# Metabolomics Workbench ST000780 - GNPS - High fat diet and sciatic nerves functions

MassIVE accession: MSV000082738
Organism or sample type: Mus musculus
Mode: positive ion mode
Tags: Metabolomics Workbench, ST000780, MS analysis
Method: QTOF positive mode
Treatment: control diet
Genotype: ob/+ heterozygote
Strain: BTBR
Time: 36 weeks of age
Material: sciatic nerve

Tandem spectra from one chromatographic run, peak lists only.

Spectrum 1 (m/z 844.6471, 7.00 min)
786.600	0.16
659.595	1.00
184.074	0.02

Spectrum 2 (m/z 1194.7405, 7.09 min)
1189.395	0.09
1189.058	0.11
1184.054	0.08
1183.720	0.75
1183.385	1.00
1178.046	0.07
1177.714	0.10
1173.760	0.07
1173.260	0.12
1123.726	0.07
1120.695	0.36
1120.360	0.35
1087.674	0.08
1087.337	0.08
1050.193	0.09
993.648	0.08
937.109	0.08
289.151	0.10

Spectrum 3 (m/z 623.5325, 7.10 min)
605.560	0.68
587.563	0.26
341.307	0.26
339.296	0.41
262.248	0.34
195.039	0.22
191.180	0.03
59.063	1.00

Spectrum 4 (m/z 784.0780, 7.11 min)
784.081	0.17
782.570	0.42
774.568	0.24
766.610	0.42
762.575	0.17
760.577	0.17
725.502	0.43
724.502	0.88
724.476	0.42
642.568	0.24
604.581	0.45
600.505	1.00
594.566	0.33
578.518	0.39
577.543	0.14
577.516	0.40
184.075	0.86
146.981	0.22

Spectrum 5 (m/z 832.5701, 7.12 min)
774.601	1.00
773.513	0.17
649.518	0.16
647.602	0.07
633.582	0.02
184.073	0.13

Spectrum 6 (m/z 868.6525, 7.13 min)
810.600	1.00
683.594	0.20
184.073	0.10

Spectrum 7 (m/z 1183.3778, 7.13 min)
1183.392	1.00
1178.074	0.07
1162.630	0.06
1139.717	0.06
1124.242	0.07
1123.732	0.08
1120.697	0.24
1120.367	0.32
1087.672	0.10
1087.331	0.06
1050.684	0.07
937.113	0.06
831.026	0.07
761.593	0.16
760.571	0.08
685.614	0.16
614.334	0.08
289.152	0.10

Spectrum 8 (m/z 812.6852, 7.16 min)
810.010	0.03
794.684	1.00
650.643	0.06
632.633	0.41
627.529	0.03
614.623	0.12
264.269	0.19
186.078	0.03
185.077	0.08
184.073	0.66

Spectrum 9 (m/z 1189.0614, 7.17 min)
1189.061	0.10
1184.053	0.07
1183.719	1.00
1183.386	0.96
1178.054	0.08
1177.703	0.09
1173.759	0.09
1173.268	0.08
1123.723	0.07
1120.698	0.30
1120.362	0.28
1087.674	0.06
1087.332	0.06
1050.183	0.08
993.651	0.07
760.581	0.08
637.481	0.07
289.149	0.08

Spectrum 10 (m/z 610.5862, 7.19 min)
610.588	1.00
593.505	0.03
592.565	0.18
575.498	0.10
574.558	0.05
562.561	0.02
552.534	0.02
534.524	0.08
339.282	0.02
338.277	0.03
337.273	0.02
313.266	0.02
312.263	0.03
311.260	0.02
282.279	0.01
264.270	0.12
252.268	0.02
59.064	0.40

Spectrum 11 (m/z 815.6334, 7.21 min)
815.632	1.00
798.644	0.14
797.694	0.04
780.632	0.25
755.457	0.05
636.595	0.02
635.642	0.01
618.582	0.09
600.573	0.06
588.574	0.01
364.263	0.01
339.291	0.02
313.275	0.01
265.273	0.01
264.269	0.02
195.034	0.01
184.073	0.06
59.063	0.03

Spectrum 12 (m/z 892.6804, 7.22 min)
874.648	0.03
812.696	0.27
794.686	1.00
650.644	0.04
632.633	0.25
614.623	0.10
264.269	0.12

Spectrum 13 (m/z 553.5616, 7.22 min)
535.527	1.00
517.516	0.17
505.517	0.05
283.284	0.10
282.280	0.09
265.273	0.65
264.270	0.61
253.272	0.06
252.269	0.07

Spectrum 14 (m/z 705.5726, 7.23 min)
687.542	0.09
564.535	0.75
563.535	0.14
562.526	0.18
464.307	0.08
392.283	0.07
367.269	0.19
366.268	0.39
365.265	0.38
364.262	0.19
342.298	0.55
341.296	1.00
340.293	0.95
339.290	0.49
315.279	0.11
314.279	0.13
313.272	0.09
280.276	0.07

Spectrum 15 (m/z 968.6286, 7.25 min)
968.627	0.29
774.599	1.00
184.074	0.11

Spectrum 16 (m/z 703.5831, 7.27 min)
685.534	0.10
562.526	0.65
561.523	0.06
463.302	0.10
462.297	0.07
391.281	0.07
390.278	0.06
365.265	0.51
364.261	0.57
340.293	1.00
339.289	0.94
314.277	0.13
313.274	0.14
312.262	0.08
311.258	0.10
280.272	0.06
279.268	0.06
266.284	0.07

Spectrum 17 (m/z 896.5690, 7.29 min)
896.571	1.00
838.683	0.03
838.624	0.18
816.719	0.11
814.713	0.03
796.698	0.03
794.612	0.04
711.621	0.14
702.538	0.52
654.665	0.13
634.658	0.04
561.523	0.08
462.290	0.04
364.264	0.11
339.290	0.10
311.255	0.04
195.035	0.24
184.073	0.03

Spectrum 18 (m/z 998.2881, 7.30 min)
998.287	1.00
963.266	0.07
963.231	0.04
577.116	0.02
519.136	0.03
503.105	0.07
445.120	0.14
429.085	0.16
415.041	0.02
371.101	0.19
355.070	0.20
341.018	0.06
297.081	0.02
295.109	0.01
281.049	0.05
266.999	0.02
223.061	0.01
221.085	0.01

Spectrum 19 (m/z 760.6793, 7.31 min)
758.192	0.07
742.629	0.08
185.077	0.27
184.074	1.00
125.001	0.05
86.098	0.02

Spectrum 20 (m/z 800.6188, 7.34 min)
800.622	1.00
782.638	0.76
740.488	0.04
638.603	0.04
621.543	0.04
620.587	0.19
619.583	0.07
603.535	0.14
602.576	0.17
601.574	0.05
600.568	0.03
590.579	0.03
341.306	0.04
339.290	0.06
337.275	0.03
263.256	0.04
262.253	0.04
184.073	0.11

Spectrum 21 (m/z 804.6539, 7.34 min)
804.650	0.14
746.603	1.00
663.565	0.02
417.338	0.03
184.073	0.15

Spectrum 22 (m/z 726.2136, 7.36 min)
683.524	0.05
683.499	0.18
585.529	0.25
585.510	0.04
462.322	0.03
462.303	0.15
390.285	0.02
388.262	0.32
339.286	1.00
337.289	0.08
337.270	0.11
285.268	0.03
163.150	0.02
95.087	0.04

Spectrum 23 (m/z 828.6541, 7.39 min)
828.661	0.23
810.667	0.05
770.603	1.00
768.512	0.09
729.558	0.17
728.562	0.03
390.276	0.02
340.293	0.03
339.289	0.03
184.073	0.13

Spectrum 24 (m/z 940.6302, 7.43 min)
940.630	0.24
906.669	0.04
808.702	0.05
746.604	1.00
184.074	0.10

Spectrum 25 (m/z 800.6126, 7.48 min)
790.622	0.06
789.618	0.11
788.618	0.12
783.652	0.26
782.641	0.98
765.644	0.31
638.607	1.00
620.595	0.96
619.588	0.06
603.589	0.14
602.581	0.25
601.577	0.06
600.568	0.03
590.583	0.03
264.269	0.08
263.256	0.05
262.253	0.05
184.074	0.17

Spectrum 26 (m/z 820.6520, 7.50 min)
762.600	1.00
679.564	0.06
635.588	0.06
184.074	0.15

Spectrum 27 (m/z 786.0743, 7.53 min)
786.075	0.02
783.631	0.04
783.585	0.03
768.631	0.69
767.638	0.14
762.605	0.02
761.645	0.03
624.591	0.03
606.582	0.27
605.596	0.03
590.584	0.03
588.569	0.29
576.569	0.08
264.268	0.14
184.073	1.00
124.999	0.03

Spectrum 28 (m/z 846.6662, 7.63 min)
788.612	1.00
661.610	0.62
184.074	0.12

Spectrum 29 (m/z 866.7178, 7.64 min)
866.716	1.00
863.947	0.01
808.663	0.05
808.593	0.01
790.651	0.21
788.615	0.01
784.585	0.01
681.581	0.01
661.608	0.01
646.612	0.01
628.602	0.08
610.590	0.02
264.270	0.01
262.254	0.01
262.051	0.04
184.074	0.02
59.064	0.02

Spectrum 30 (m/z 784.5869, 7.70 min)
766.645	0.08
725.509	0.04
643.582	0.02
622.611	1.00
606.611	0.03
604.599	0.77
603.587	0.06
602.585	0.04
592.589	0.03
586.588	0.03
282.277	0.03
265.273	0.04
264.268	0.06
184.072	0.03
